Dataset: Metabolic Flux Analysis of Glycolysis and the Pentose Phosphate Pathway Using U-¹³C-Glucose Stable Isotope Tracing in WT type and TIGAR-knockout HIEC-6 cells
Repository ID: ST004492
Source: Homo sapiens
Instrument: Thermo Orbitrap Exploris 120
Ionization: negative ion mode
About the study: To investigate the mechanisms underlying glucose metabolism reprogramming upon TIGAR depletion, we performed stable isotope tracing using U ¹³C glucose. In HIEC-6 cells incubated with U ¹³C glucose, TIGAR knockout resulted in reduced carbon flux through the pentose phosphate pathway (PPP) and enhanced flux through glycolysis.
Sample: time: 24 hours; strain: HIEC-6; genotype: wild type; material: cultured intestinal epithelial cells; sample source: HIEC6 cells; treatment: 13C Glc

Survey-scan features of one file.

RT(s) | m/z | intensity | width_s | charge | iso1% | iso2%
203 | 183.0663 | 4.3e5 | 10 | - | - | -
204 | 132.8678 | 6.2e5 | 1 | - | - | -
204 | 162.8393 | 9.9e5 | 1 | - | - | -
205 | 222.0466 | 7.7e5 | 9 | - | - | -
206 | 132.8679 | 1.1e6 | 2 | - | - | -
206 | 74.0239 | 2.5e5 | 3 | - | - | -
206 | 225.0542 | 2.4e5 | 9 | - | - | -
206 | 694.6667 | 2.1e5 | 5 | - | - | -
206 | 218.1034 | 2.9e5 | 11 | - | - | -
206 | 128.0321 | 6.0e5 | 2 | - | - | -
206 | 142.9729 | 4.6e5 | 9 | - | - | -
206 | 89.0244 | 1.7e6 | 2 | 1 | 4 | 7
206 | 837.3404 | 3.6e5 | 3 | - | - | -
206 | 839.3373 | 3.0e5 | 3 | - | - | -
207 | 836.0092 | 4.5e5 | 3 | 1 | 49 | -
207 | 140.9759 | 3.9e5 | 9 | - | - | -
208 | 131.0452 | 3.0e5 | 3 | - | - | -
208 | 944.0127 | 2.4e5 | 3 | - | - | -
208 | 132.8679 | 1.7e6 | 7 | - | - | -
208 | 101.9242 | 2.1e5 | 5 | - | - | -
208 | 132.9002 | 1.8e6 | 1 | - | - | -
208 | 195.9761 | 3.4e5 | 9 | - | - | -
208 | 694.0010 | 2.9e5 | 2 | - | - | -
208 | 837.5064 | 2.5e5 | 2 | 1 | 70 | -
208 | 980.0139 | 2.2e5 | 1 | - | - | -
208 | 258.1095 | 1.9e6 | 3 | 1 | 11 | 9
208 | 195.0436 | 6.5e5 | 7 | - | - | -
208 | 981.3435 | 2.8e5 | 2 | - | - | -
209 | 116.9286 | 1.7e6 | 4 | - | - | -
209 | 82.9541 | 6.1e5 | 5 | - | - | -
209 | 102.0197 | 6.1e5 | 5 | - | - | -
209 | 97.9313 | 4.0e5 | 7 | - | - | -
209 | 218.0332 | 2.7e5 | 9 | - | - | -
209 | 120.0316 | 2.4e5 | 37 | - | - | -
209 | 197.9732 | 2.4e5 | 4 | - | - | -
209 | 177.8599 | 2.2e5 | 4 | - | - | -
209 | 137.8919 | 2.0e6 | 3 | - | - | -
209 | 117.0194 | 1.2e6 | 8 | - | - | -
209 | 100.9259 | 7.5e5 | 7 | - | - | -
209 | 695.3327 | 2.8e5 | 2 | - | - | -
209 | 112.9993 | 2.6e5 | 6 | - | - | -
209 | 112.9225 | 2.4e5 | 3 | - | - | -
209 | 838.0057 | 3.2e5 | 9 | - | - | -
209 | 70.9461 | 3.1e5 | 11 | - | - | -
209 | 105.0193 | 3.0e5 | 6 | - | - | -
209 | 840.0030 | 2.9e5 | 3 | - | - | -
209 | 132.0303 | 2.1e5 | 2 | - | - | -
210 | 162.8393 | 9.8e5 | 2 | - | - | -
210 | 118.9926 | 3.1e5 | 10 | - | - | -
210 | 193.9791 | 2.7e5 | 9 | - | - | -
210 | 367.1053 | 2.3e5 | 2 | - | - | -
210 | 72.9431 | 2.1e5 | 10 | - | - | -
210 | 70.0298 | 2.0e5 | 4 | - | - | -
210 | 84.0455 | 7.5e5 | 4 | - | - | -
210 | 73.0295 | 7.1e5 | 7 | - | - | -
210 | 240.0514 | 4.1e5 | 4 | - | - | -
210 | 318.9798 | 2.7e5 | 7 | - | - | -
210 | 607.1321 | 2.0e5 | 5 | - | - | -
210 | 192.0336 | 8.7e5 | 3 | - | - | -
210 | 142.0509 | 3.8e5 | 10 | - | - | -
210 | 324.0303 | 3.8e5 | 3 | - | - | -
210 | 320.0623 | 3.3e5 | 3 | - | - | -
210 | 131.0452 | 3.2e5 | 2 | - | - | -
210 | 130.0510 | 2.8e5 | 2 | - | - | -
210 | 131.0350 | 2.7e5 | 5 | - | - | -
210 | 126.0310 | 2.3e5 | 9 | - | - | -
210 | 310.9980 | 2.3e5 | 3 | - | - | -
210 | 158.0823 | 2.1e5 | 8 | - | - | -
210 | 99.0088 | 2.1e5 | 7 | - | - | -
211 | 373.1254 | 9.6e5 | 8 | - | - | -
211 | 78.9590 | 7.6e5 | 5 | - | - | -
211 | 223.0570 | 5.4e5 | 1 | - | - | -
211 | 372.1290 | 3.4e5 | 8 | - | - | -
211 | 150.8895 | 2.1e5 | 3 | - | - | -
211 | 379.1455 | 1.7e6 | 8 | - | - | -
211 | 129.0324 | 1.0e6 | 4 | - | - | -
211 | 302.0517 | 6.4e5 | 5 | - | - | -
211 | 378.1492 | 6.3e5 | 4 | - | - | -
211 | 319.0065 | 4.9e5 | 3 | - | - | -
211 | 288.0536 | 3.5e5 | 6 | - | - | -
211 | 133.0521 | 3.1e5 | 4 | - | - | -
211 | 271.0394 | 2.8e5 | 4 | - | - | -
211 | 132.0487 | 2.7e5 | 8 | - | - | -
211 | 145.0507 | 2.5e5 | 1 | - | - | -
211 | 87.9726 | 2.3e5 | 9 | - | - | -
211 | 160.8420 | 1.4e6 | 12 | - | - | -
211 | 289.0499 | 1.3e6 | 5 | - | - | -
211 | 325.0266 | 1.2e6 | 4 | 1 | 16 | 32
211 | 116.0353 | 6.8e5 | 8 | - | - | -
211 | 96.9221 | 3.2e5 | 6 | - | - | -
211 | 314.1189 | 3.2e5 | 3 | - | - | -
211 | 293.1759 | 2.4e5 | 8 | - | - | -
211 | 84.9512 | 2.2e5 | 6 | - | - | -
211 | 201.8020 | 2.1e5 | 5 | - | - | -
211 | 227.9605 | 2.0e6 | 3 | - | - | -
211 | 92.9280 | 1.9e6 | 6 | - | - | -
211 | 209.9500 | 8.5e5 | 2 | - | - | -
211 | 217.0830 | 7.8e5 | 2 | - | - | -
211 | 170.8321 | 6.8e5 | 6 | - | - | -
211 | 88.0404 | 3.9e5 | 9 | - | - | -
